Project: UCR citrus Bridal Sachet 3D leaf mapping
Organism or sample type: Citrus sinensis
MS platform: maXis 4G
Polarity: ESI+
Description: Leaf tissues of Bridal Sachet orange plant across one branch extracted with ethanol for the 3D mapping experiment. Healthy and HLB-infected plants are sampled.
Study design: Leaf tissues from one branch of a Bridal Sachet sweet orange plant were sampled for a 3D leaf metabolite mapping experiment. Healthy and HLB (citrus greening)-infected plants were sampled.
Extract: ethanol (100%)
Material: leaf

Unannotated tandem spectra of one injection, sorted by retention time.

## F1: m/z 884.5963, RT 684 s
mz;intensity
89.055;17
121.064;10
133.083;30
175.090;9
177.116;10
233.194;22
234.192;14
277.224;9
669.417;10
713.438;14
714.467;11
758.477;8
881.553;10
884.594;100

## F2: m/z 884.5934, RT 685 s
mz;intensity
89.059;8
121.063;9
133.087;19
177.112;12
207.064;8
233.189;10
275.239;8
277.219;32
375.194;9
391.203;10
713.448;12
720.140;8
867.547;13
884.596;100

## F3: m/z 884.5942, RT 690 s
mz;intensity
87.041;8
89.055;34
119.049;6
121.062;15
133.083;19
147.079;8
149.094;6
209.114;5
233.192;26
277.214;17
448.782;6
713.431;11
714.449;10
884.596;100

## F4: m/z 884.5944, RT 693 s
mz;intensity
89.056;21
117.068;7
121.056;10
131.062;7
133.082;32
150.069;7
163.107;11
165.089;7
233.189;33
276.248;7
277.214;28
714.452;12
867.567;15
884.591;100

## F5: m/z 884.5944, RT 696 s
mz;intensity
107.052;8
165.088;9
233.189;24
247.207;6
277.201;7
278.220;8
385.131;6
669.410;6
713.449;14
714.462;11
757.481;8
759.472;8
867.593;8
884.594;100

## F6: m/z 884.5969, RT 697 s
mz;intensity
89.057;19
117.087;9
133.081;14
177.113;20
193.116;9
224.877;8
233.198;14
277.212;26
303.236;13
713.451;15
714.456;9
867.570;9
882.564;8
884.593;100

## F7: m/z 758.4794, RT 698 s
mz;intensity
171.059;2
177.127;2
216.089;2
229.111;2
243.125;3
303.141;3
347.162;3
507.282;2
523.277;3
754.526;6
755.498;4
755.537;3
756.531;2
758.475;100

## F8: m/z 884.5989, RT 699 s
mz;intensity
89.055;18
133.085;19
135.099;7
215.190;7
233.188;11
234.181;8
277.220;28
479.319;7
625.394;9
670.367;7
713.441;15
714.450;12
881.559;7
884.588;100

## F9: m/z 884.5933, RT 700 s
mz;intensity
87.042;9
89.055;24
90.058;7
133.086;18
233.190;18
277.217;28
278.219;8
347.164;7
375.205;8
495.053;5
713.456;8
714.445;9
867.589;8
884.595;100

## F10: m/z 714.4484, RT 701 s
mz;intensity
232.085;3
243.120;2
287.149;5
301.159;2
331.171;3
375.193;3
391.195;3
463.254;4
479.251;3
641.342;3
710.464;3
710.513;3
711.482;5
714.447;100

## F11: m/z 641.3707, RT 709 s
mz;intensity
162.997;9
184.887;6
189.056;6
277.086;9
277.211;7
293.899;7
295.066;7
340.931;7
503.093;8
638.368;8
639.373;19
639.412;8
639.536;7
641.372;100

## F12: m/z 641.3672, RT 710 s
mz;intensity
121.098;3
288.074;3
305.102;3
306.819;3
369.804;3
419.225;3
491.891;4
549.401;5
569.720;3
571.315;3
597.672;3
639.375;17
639.527;3
641.371;100

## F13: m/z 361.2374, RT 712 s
mz;intensity
133.076;5
157.055;4
296.844;4
331.974;5
361.239;100

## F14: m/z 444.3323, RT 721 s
mz;intensity
89.056;19
90.061;6
121.064;32
133.084;14
165.089;22
199.088;6
209.118;10
233.195;23
277.216;25
315.181;65
316.185;9
427.308;100
428.312;20
444.338;58

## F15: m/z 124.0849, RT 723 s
mz;intensity
83.056;7
124.085;100

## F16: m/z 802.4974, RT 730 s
mz;intensity
199.091;4
216.098;5
227.129;5
229.103;3
271.144;4
375.205;3
479.251;3
504.748;3
551.307;4
552.322;3
729.413;7
798.561;7
799.546;8
802.503;100

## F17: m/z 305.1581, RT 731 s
mz;intensity
245.888;4
263.837;5
303.135;3
303.271;11
305.160;100

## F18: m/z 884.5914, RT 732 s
mz;intensity
89.057;19
133.084;13
165.092;10
233.189;32
277.220;15
433.300;5
566.842;5
601.870;6
713.447;18
714.450;12
730.547;5
867.572;7
868.564;11
884.601;100

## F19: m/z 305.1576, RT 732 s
mz;intensity
80.943;9
198.991;8
209.890;10
212.250;8
303.141;5
305.159;100

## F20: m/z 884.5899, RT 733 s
mz;intensity
87.040;7
89.056;12
133.084;14
184.887;6
205.128;5
233.186;20
277.215;16
311.300;5
713.441;20
713.480;9
714.449;11
868.573;7
882.629;5
884.592;100

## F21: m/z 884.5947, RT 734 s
mz;intensity
87.041;5
89.056;7
165.084;4
209.118;4
233.186;10
234.195;4
239.146;4
259.201;5
277.218;10
287.144;4
713.447;11
835.437;4
868.565;5
884.596;100

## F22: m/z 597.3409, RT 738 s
mz;intensity
89.063;4
184.881;4
229.082;4
237.120;4
282.832;6
302.823;4
343.879;6
371.103;4
566.338;5
574.851;5
593.898;5
595.353;29
595.405;9
597.345;100

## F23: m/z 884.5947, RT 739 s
mz;intensity
87.041;6
89.055;17
90.974;8
121.060;6
133.083;10
150.064;6
177.108;9
233.192;15
277.215;11
278.223;13
552.313;6
713.443;16
714.454;11
884.593;100

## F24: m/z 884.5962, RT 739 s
mz;intensity
87.041;7
89.039;4
131.062;5
133.088;13
199.091;5
233.188;12
265.974;5
277.076;6
277.221;11
685.781;5
713.449;42
714.444;10
758.487;5
884.595;100

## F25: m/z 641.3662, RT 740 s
mz;intensity
121.060;4
153.080;3
171.012;4
278.060;5
284.141;6
284.817;3
286.808;3
313.331;4
360.257;4
490.731;4
501.315;5
537.304;5
639.377;26
641.373;100

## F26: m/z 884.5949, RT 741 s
mz;intensity
87.044;5
89.056;28
119.046;7
133.085;24
184.889;5
231.176;5
233.187;18
234.200;8
277.219;28
712.397;4
713.450;30
714.445;22
868.574;6
884.596;100

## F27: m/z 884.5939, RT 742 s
mz;intensity
89.056;61
121.065;14
133.084;20
147.078;16
149.091;8
175.093;9
221.146;8
233.192;16
277.214;13
278.216;10
713.443;32
714.446;19
867.568;14
884.593;100

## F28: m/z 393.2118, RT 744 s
mz;intensity
89.049;5
150.065;5
160.974;8
162.047;8
167.034;5
308.095;5
391.182;12
393.216;100

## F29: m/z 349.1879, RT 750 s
mz;intensity
89.057;12
308.080;8
347.137;8
349.186;100

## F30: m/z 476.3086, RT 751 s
mz;intensity
89.053;38
121.063;45
144.078;34
165.094;52
188.100;42
233.185;41
248.129;44
353.221;36
408.774;35
411.238;33
459.285;63
467.302;88
467.807;42
476.307;100

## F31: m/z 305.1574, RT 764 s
mz;intensity
303.140;22
305.159;100

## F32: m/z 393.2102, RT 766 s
mz;intensity
82.943;6
283.848;11
308.833;4
391.206;23
391.250;6
393.213;100

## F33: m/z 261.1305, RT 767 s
mz;intensity
90.973;6
148.958;7
218.141;7
222.861;6
261.130;100

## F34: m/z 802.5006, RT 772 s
mz;intensity
89.056;4
199.093;5
213.114;3
271.150;4
287.143;6
375.191;4
463.250;5
479.259;3
669.418;5
744.427;4
781.525;5
798.543;11
799.555;5
802.501;100

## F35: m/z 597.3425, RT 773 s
mz;intensity
158.964;4
162.991;4
309.322;7
310.307;9
311.315;6
327.337;4
342.772;3
405.000;3
414.772;3
431.271;3
529.798;3
537.325;3
595.343;13
597.346;100

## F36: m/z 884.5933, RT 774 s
mz;intensity
89.055;31
133.088;12
147.079;13
199.095;7
233.194;23
277.216;30
278.219;7
361.223;9
713.447;60
714.444;20
867.578;8
868.584;9
882.387;8
884.596;100

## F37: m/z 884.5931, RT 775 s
mz;intensity
87.038;7
89.055;12
133.085;8
149.091;6
165.089;8
192.105;5
221.141;5
233.189;24
277.221;9
303.153;5
713.448;58
714.452;23
771.191;7
884.596;100

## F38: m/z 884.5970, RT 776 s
mz;intensity
89.057;29
133.092;11
147.080;8
171.054;16
233.192;36
246.112;8
277.217;30
546.630;8
620.897;8
713.451;94
714.442;20
715.460;14
867.582;9
884.595;100

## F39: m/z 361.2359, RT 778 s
mz;intensity
158.958;7
190.904;8
250.112;7
325.208;3
361.241;100

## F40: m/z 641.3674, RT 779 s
mz;intensity
246.104;2
279.111;2
305.168;3
306.082;2
306.812;3
331.173;2
364.836;3
377.145;3
507.784;3
515.278;2
570.296;2
581.365;7
639.376;22
641.373;100

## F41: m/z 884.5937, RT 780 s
mz;intensity
89.056;29
133.084;44
177.107;22
216.099;9
233.193;22
273.132;15
277.217;10
435.220;11
713.447;100
714.451;18
715.451;16
756.460;9
757.471;20
884.595;100

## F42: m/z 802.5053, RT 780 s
mz;intensity
140.064;3
155.062;5
199.093;6
234.195;3
331.178;5
389.217;4
463.249;5
567.302;3
580.353;4
669.419;7
670.435;3
798.548;15
799.563;3
802.501;100

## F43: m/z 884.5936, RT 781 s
mz;intensity
89.055;25
91.050;6
121.067;7
175.100;7
177.110;7
232.178;6
233.191;26
275.240;7
375.204;7
713.443;46
713.523;8
714.447;32
867.564;10
884.596;100

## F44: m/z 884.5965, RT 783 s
mz;intensity
89.054;11
133.082;17
147.079;8
177.113;12
233.194;30
277.212;19
278.218;12
669.411;6
670.422;7
713.450;65
714.452;17
757.479;10
868.539;8
884.588;100

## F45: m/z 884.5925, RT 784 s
mz;intensity
89.056;21
133.085;13
233.194;15
234.189;8
277.219;10
353.221;4
361.227;5
713.449;60
714.448;38
715.459;6
757.480;4
801.486;6
867.565;6
884.590;100

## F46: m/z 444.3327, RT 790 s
mz;intensity
89.056;12
121.061;25
133.086;13
165.088;21
177.110;5
233.192;14
277.213;12
278.224;5
315.182;48
316.188;9
427.306;100
428.310;21
429.310;4
444.337;54

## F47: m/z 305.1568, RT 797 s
mz;intensity
213.266;6
290.133;6
303.136;32
305.158;100

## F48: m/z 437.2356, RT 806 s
mz;intensity
133.083;9
174.018;9
215.086;5
375.217;6
389.862;7
419.432;6
421.221;7
434.257;23
434.759;28
434.807;13
435.221;29
435.261;6
435.298;6
437.235;100

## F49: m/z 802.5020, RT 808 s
mz;intensity
199.089;5
243.127;3
287.149;4
375.193;5
391.199;4
435.221;4
463.268;4
479.249;5
596.359;3
669.418;7
729.402;4
798.561;4
799.559;3
802.503;100

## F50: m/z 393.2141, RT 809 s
mz;intensity
129.980;6
138.904;4
226.955;4
246.058;4
319.177;4
346.800;4
349.843;6
391.188;10
393.209;100

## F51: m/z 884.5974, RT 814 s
mz;intensity
89.057;8
105.066;6
121.060;9
133.086;9
233.194;13
277.217;10
386.782;6
581.381;6
713.446;100
714.449;35
715.467;6
758.447;9
785.204;6
884.595;86

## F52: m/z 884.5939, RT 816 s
mz;intensity
87.041;7
89.057;11
149.093;7
149.112;6
177.107;10
233.184;15
669.430;7
713.452;68
714.450;25
715.446;7
757.443;7
867.560;6
868.581;6
884.596;100

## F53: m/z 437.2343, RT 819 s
mz;intensity
132.983;36
215.091;29
226.963;46
263.958;33
264.964;41
298.972;30
305.144;21
324.897;26
421.320;26
434.256;33
434.760;57
435.134;27
435.185;100
435.271;63

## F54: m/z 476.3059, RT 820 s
mz;intensity
121.061;57
133.085;82
177.103;32
182.093;33
221.147;34
349.328;29
411.221;68
459.290;100
465.315;35
467.297;52
467.795;41
473.334;37
474.336;32
476.312;60

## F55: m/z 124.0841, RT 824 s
mz;intensity
123.091;20
123.963;32
124.085;100

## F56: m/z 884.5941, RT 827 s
mz;intensity
131.062;8
133.082;17
147.073;8
177.116;9
233.187;25
277.076;9
321.251;9
582.380;10
626.400;8
713.442;66
714.456;21
715.459;12
757.474;18
884.593;100

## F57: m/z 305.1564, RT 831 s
mz;intensity
225.062;7
262.811;5
303.147;10
305.159;100

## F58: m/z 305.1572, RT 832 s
mz;intensity
80.946;4
140.067;2
158.964;1
165.013;1
212.225;2
220.943;1
231.086;2
269.196;2
300.856;1
303.140;11
305.156;100

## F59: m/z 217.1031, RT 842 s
mz;intensity
80.946;25
82.940;14
98.068;7
158.967;6
172.970;5
215.093;8
217.105;100

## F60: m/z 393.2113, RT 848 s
mz;intensity
150.052;10
184.870;5
226.947;11
257.937;6
268.149;6
271.212;6
308.975;6
348.945;5
356.989;5
376.361;6
377.297;5
391.185;5
391.207;7
393.208;100

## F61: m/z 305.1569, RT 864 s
mz;intensity
90.972;5
107.958;4
138.907;10
166.981;5
212.230;4
303.140;11
305.157;100

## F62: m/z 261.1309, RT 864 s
mz;intensity
213.896;11
218.054;7
261.131;100

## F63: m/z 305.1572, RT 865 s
mz;intensity
226.848;5
227.150;3
285.802;3
303.137;6
305.155;100

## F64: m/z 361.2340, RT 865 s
mz;intensity
90.973;18
129.984;4
158.961;6
191.907;5
226.923;4
226.946;8
231.074;4
255.051;3
293.065;3
319.986;3
359.206;4
361.238;100

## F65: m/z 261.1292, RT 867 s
mz;intensity
90.972;8
158.957;9
261.131;100

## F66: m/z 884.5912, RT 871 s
mz;intensity
87.041;8
89.056;9
133.084;19
147.078;19
177.118;7
216.924;7
226.944;7
233.189;18
277.216;15
321.239;6
685.406;6
713.437;8
757.467;7
884.592;100

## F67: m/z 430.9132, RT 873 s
mz;intensity
90.973;44
158.961;47
184.886;7
189.106;6
226.947;100
294.883;7
321.139;7
367.199;6
367.704;8
388.849;7
415.243;21
428.234;27
428.343;8
428.724;8

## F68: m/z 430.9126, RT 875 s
mz;intensity
89.059;19
90.970;15
134.082;6
158.959;21
226.950;100
227.960;16
296.942;6
362.924;7
367.181;6
415.256;16
419.238;6
428.229;13
428.731;7
429.284;6

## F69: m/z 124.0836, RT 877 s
mz;intensity
85.073;8
124.084;100

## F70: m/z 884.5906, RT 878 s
mz;intensity
121.059;7
131.070;11
133.084;12
177.106;10
200.948;14
211.133;7
221.140;7
226.953;10
233.190;19
234.190;8
275.196;8
277.206;13
278.228;7
884.594;100

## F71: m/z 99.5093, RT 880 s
mz;intensity
88.001;35
97.006;100
98.004;45

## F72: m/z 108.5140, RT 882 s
mz;intensity
77.997;14
82.994;14
85.044;12
86.003;22
86.999;82
94.891;5
95.009;18
96.005;100
99.942;8
105.011;11

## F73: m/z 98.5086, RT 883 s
mz;intensity
87.001;100
88.002;6
96.007;65
97.004;7

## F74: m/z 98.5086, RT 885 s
mz;intensity
87.000;100
90.944;18
96.007;50
97.005;16

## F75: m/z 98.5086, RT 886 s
mz;intensity
87.000;71
87.996;24
96.005;100
97.007;35

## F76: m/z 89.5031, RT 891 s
mz;intensity
77.993;4
81.922;3
86.002;19
87.000;100

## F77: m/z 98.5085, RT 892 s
mz;intensity
77.997;5
86.004;17
87.001;100
87.090;6
88.950;5
90.944;3
95.006;5
96.005;94
97.004;5

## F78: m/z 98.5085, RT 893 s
mz;intensity
78.001;6
86.004;10
87.000;74
89.927;5
95.007;13
96.005;100
97.006;4

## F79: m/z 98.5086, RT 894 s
mz;intensity
76.994;5
77.997;14
78.047;6
86.003;12
87.000;100
89.000;3
90.944;3
95.008;10
96.006;99
97.004;4

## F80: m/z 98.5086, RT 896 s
mz;intensity
86.003;3
87.000;100
88.947;3
90.944;7
95.012;14
96.006;93
96.071;6

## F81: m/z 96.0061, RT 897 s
mz;intensity
77.994;10
82.990;2
86.001;7
87.000;100
88.000;6
88.091;1
88.103;1
90.944;5
92.993;2
96.006;35
